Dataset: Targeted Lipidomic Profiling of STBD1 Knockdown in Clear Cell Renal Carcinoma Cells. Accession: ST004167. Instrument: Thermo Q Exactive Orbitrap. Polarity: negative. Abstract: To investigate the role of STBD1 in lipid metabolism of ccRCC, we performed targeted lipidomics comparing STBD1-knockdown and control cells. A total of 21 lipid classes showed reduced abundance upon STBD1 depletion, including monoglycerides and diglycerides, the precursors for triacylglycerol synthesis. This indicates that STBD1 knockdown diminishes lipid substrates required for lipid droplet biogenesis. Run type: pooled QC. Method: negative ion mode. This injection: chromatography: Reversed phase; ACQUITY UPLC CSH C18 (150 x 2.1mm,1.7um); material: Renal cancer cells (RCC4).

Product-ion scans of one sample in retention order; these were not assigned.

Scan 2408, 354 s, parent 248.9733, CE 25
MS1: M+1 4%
112.984 1
248.973 100

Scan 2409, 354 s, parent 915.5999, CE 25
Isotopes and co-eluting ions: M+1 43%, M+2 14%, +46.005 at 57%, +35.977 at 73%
89.117 31
210.938 34
223.995 37
243.937 34
277.181 52
303.277 36
389.236 77
453.529 38
529.322 44
607.402 71
915.591 100

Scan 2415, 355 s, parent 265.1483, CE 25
75.953 10
87.114 10
96.958 17
130.152 10
184.845 10
219.846 19
265.148 100

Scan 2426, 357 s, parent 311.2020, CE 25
146.960 7
149.097 12
174.955 100
311.198 60

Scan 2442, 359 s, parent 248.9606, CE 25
112.984 100

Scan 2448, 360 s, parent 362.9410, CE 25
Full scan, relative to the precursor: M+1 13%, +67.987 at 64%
97.476 32
97.481 28
113.828 22
158.977 100
226.967 25
308.783 22

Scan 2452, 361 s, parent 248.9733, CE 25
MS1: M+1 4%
112.984 1
248.973 100

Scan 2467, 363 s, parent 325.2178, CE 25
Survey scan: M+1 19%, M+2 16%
175.955 8
279.857 11
323.706 11
325.217 100

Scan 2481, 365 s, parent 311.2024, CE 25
109.986 6
146.961 7
149.096 13
174.955 100
311.199 55

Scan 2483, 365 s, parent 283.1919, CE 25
185.997 30
265.179 33
283.192 100

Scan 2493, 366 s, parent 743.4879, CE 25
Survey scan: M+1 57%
96.944 44
109.846 40
112.984 44
163.999 37
253.218 82
255.232 56
277.217 100
279.233 72
636.645 46
743.496 55

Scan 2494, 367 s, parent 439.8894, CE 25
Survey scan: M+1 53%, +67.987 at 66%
77.809 74
97.477 100
192.254 70
203.230 84
305.988 73
346.471 85

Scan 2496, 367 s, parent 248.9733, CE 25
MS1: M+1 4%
112.984 1
248.973 100

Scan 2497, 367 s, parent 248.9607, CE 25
112.984 100

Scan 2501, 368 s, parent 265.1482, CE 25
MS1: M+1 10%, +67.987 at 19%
97.478 33
104.198 8
219.843 13
265.148 100

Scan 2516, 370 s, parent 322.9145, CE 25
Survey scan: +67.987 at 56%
97.475 40
129.531 35
186.940 63
254.924 100
280.965 36

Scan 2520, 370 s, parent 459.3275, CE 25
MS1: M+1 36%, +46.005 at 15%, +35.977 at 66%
100.987 5
210.798 5
254.925 6
339.294 6
362.149 5
459.327 100

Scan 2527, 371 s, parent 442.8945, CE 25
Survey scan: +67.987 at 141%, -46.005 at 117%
97.479 30
102.955 100
112.807 25
154.575 22
238.931 24

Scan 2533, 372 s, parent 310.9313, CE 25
146.960 12
174.955 100
185.048 4

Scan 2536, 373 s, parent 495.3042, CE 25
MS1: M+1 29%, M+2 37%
97.478 65
170.957 45
284.070 54
459.330 100

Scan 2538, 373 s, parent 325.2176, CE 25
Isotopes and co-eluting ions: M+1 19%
184.876 8
279.856 17
325.218 100

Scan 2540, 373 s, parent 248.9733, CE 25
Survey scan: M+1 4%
112.984 1
248.973 100

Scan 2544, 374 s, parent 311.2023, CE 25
143.991 6
146.960 10
149.096 10
174.955 100
204.840 7
259.922 6
311.198 61

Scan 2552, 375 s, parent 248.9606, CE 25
112.984 100

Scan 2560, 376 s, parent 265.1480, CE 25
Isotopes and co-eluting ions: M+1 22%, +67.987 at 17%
94.140 10
97.477 11
117.180 10
132.454 9
153.042 10
219.845 23
265.147 100

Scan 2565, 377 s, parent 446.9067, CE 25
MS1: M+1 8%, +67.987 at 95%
84.067 9
119.998 11
174.955 100
233.018 10
242.944 38
257.022 10

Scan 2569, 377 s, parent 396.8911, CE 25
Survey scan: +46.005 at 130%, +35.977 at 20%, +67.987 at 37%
89.768 35
97.477 49
106.155 34
146.923 100
162.063 37
192.928 76
240.661 35

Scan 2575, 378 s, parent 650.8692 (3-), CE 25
97.478 56
140.538 18
174.955 22
242.944 100
310.930 35
325.411 21
378.919 30
512.762 21
711.600 21
935.561 21
1018.383 21
1672.719 23
1857.106 27

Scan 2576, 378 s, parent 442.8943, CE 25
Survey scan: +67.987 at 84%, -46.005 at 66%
102.955 100
140.898 20
142.061 17
152.948 19
184.135 18
200.024 19
203.235 21
325.699 19
350.037 24
367.235 18
382.055 20

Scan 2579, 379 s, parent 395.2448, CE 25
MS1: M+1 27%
77.910 53
98.872 39
101.123 41
190.928 90
395.246 100

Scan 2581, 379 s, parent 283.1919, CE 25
203.065 37
229.918 33
283.193 100

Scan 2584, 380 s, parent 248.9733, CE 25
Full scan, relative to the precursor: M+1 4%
112.984 1
248.973 100

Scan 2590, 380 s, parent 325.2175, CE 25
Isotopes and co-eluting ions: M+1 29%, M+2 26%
199.846 8
214.786 9
325.218 100

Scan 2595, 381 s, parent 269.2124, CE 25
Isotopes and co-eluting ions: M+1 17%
110.843 8
269.212 100

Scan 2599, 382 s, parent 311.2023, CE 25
146.961 10
149.097 7
174.955 100

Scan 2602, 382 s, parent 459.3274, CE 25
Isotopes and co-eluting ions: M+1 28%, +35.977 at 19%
86.639 9
97.475 16
97.481 30
153.241 8
365.054 9
459.327 100

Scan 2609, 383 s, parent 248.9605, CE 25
112.984 100

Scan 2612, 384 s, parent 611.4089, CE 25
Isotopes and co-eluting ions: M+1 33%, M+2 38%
130.014 80
179.908 70
311.060 82
445.691 91
557.790 100

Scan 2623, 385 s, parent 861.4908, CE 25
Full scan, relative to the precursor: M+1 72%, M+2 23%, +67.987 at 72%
85.902 15
255.234 100
283.243 32
314.132 20
327.231 56
710.436 21
753.848 19
793.498 49

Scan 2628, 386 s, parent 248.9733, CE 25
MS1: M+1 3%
112.984 1
248.973 100

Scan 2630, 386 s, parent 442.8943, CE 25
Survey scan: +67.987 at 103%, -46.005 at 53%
85.729 22
97.481 30
101.771 27
102.955 100
110.546 24
112.984 28
147.757 23
189.139 27
210.686 24

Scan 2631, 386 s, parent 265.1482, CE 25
186.961 10
219.844 17
220.820 11
265.147 100

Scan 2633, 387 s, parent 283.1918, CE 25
97.477 100
100.742 17
111.261 19
277.551 20
283.193 52

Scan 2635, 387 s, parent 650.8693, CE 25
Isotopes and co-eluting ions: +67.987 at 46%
166.929 23
174.956 82
183.006 23
242.943 100
282.011 25
283.187 24
638.433 24

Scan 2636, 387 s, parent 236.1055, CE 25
75.964 17
93.094 16
103.918 56
125.849 16
146.938 28
156.922 16
168.027 25
236.107 100

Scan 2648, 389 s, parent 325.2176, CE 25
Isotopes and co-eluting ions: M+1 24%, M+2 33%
134.075 9
209.888 11
222.923 9
243.097 9
246.310 10
279.856 12
325.218 100

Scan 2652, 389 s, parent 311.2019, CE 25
146.960 8
149.097 21
174.955 100
179.077 6
311.200 84

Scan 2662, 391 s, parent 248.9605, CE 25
112.984 100

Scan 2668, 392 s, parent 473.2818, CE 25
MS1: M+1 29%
97.481 32
473.285 100

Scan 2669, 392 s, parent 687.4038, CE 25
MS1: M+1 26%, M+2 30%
77.047 92
129.973 95
264.029 81
459.329 100
490.379 96

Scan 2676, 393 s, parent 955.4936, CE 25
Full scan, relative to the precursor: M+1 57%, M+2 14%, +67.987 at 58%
130.966 7
133.089 7
175.213 8
281.248 100
283.243 14
327.233 54
360.350 8
488.140 10
511.204 8
717.523 9
819.519 51

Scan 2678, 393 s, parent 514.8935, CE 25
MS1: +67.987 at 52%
97.475 20
97.480 25
97.491 12
103.111 12
135.754 14
149.382 13
174.955 100
242.943 54
363.555 16

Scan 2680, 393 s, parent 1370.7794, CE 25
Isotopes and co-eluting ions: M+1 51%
186.043 45
194.083 59
199.123 58
220.267 49
306.083 100
659.886 53
681.785 58

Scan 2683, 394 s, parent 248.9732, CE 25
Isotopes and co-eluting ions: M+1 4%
112.984 2
248.973 100

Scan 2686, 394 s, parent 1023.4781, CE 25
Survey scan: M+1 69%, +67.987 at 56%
102.071 15
281.249 100
283.242 23
306.689 15
327.232 52
370.771 18
771.671 19
819.515 70

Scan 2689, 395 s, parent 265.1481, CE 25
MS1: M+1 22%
96.958 9
104.976 7
134.862 7
219.845 15
265.148 100

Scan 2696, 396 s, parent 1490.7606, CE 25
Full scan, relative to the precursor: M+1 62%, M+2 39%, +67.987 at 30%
75.931 36
282.738 45
290.089 100
359.931 35
543.170 36
604.339 41
968.894 49
985.362 41
1271.287 45
1417.238 45

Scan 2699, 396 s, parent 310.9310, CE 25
146.960 7
149.096 10
174.956 100

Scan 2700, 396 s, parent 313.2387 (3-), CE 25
75.007 59
97.478 82
110.066 18
139.456 24
160.747 19
226.011 20
244.896 28
248.505 19
288.575 20
313.239 100
600.367 21

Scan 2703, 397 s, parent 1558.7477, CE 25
95.043 25
97.479 38
120.692 28
486.742 32
580.980 100
581.850 29
1150.732 29
1178.918 27

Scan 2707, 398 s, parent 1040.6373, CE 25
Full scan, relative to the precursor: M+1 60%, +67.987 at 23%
89.022 73
100.053 64
112.985 65
200.780 59
202.114 56
257.033 59
353.037 63
994.616 100

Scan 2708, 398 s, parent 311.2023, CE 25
146.961 7
149.097 13
174.955 100
260.029 6
311.199 63

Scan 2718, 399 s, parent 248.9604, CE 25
112.984 100

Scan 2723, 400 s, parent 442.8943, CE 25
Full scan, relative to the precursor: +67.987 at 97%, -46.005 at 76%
85.873 32
96.201 32
97.475 74
97.481 69
102.955 100
152.783 32
186.122 29
300.513 33

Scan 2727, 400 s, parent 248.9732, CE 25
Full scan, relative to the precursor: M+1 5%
112.984 1
248.973 100

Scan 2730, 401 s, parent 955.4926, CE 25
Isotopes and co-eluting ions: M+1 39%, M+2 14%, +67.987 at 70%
281.248 100
283.245 17
327.231 59
624.263 14
819.519 68

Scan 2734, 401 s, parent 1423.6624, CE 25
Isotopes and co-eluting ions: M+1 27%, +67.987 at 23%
88.753 43
97.476 100
97.481 69
127.804 45
195.145 46
312.071 61
314.540 44
360.768 54

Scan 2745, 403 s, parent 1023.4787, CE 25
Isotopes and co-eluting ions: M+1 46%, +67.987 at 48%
229.945 32
253.020 24
281.250 54
327.232 90
760.341 30
819.518 100

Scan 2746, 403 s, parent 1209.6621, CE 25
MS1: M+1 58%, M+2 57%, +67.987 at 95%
141.041 28
229.992 55
290.088 100
302.331 31
412.435 33
596.027 36
870.842 39
899.402 36
1151.706 52

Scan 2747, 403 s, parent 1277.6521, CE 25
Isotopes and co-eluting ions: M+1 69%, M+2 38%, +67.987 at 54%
290.089 73
497.191 53
580.995 100
581.072 79
769.615 52
1023.276 60

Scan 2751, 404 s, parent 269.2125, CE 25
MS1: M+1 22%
147.913 8
269.212 100

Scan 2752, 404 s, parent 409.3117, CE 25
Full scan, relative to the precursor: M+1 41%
89.907 7
97.479 16
104.449 8
119.118 8
409.311 100

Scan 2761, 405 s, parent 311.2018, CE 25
89.043 5
96.090 5
146.960 8
149.096 16
164.066 6
174.955 100
280.804 6
300.170 6
311.199 72

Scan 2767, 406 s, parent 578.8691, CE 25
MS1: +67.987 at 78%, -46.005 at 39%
95.486 57
97.480 90
102.955 100
115.354 67
165.850 58
409.936 77
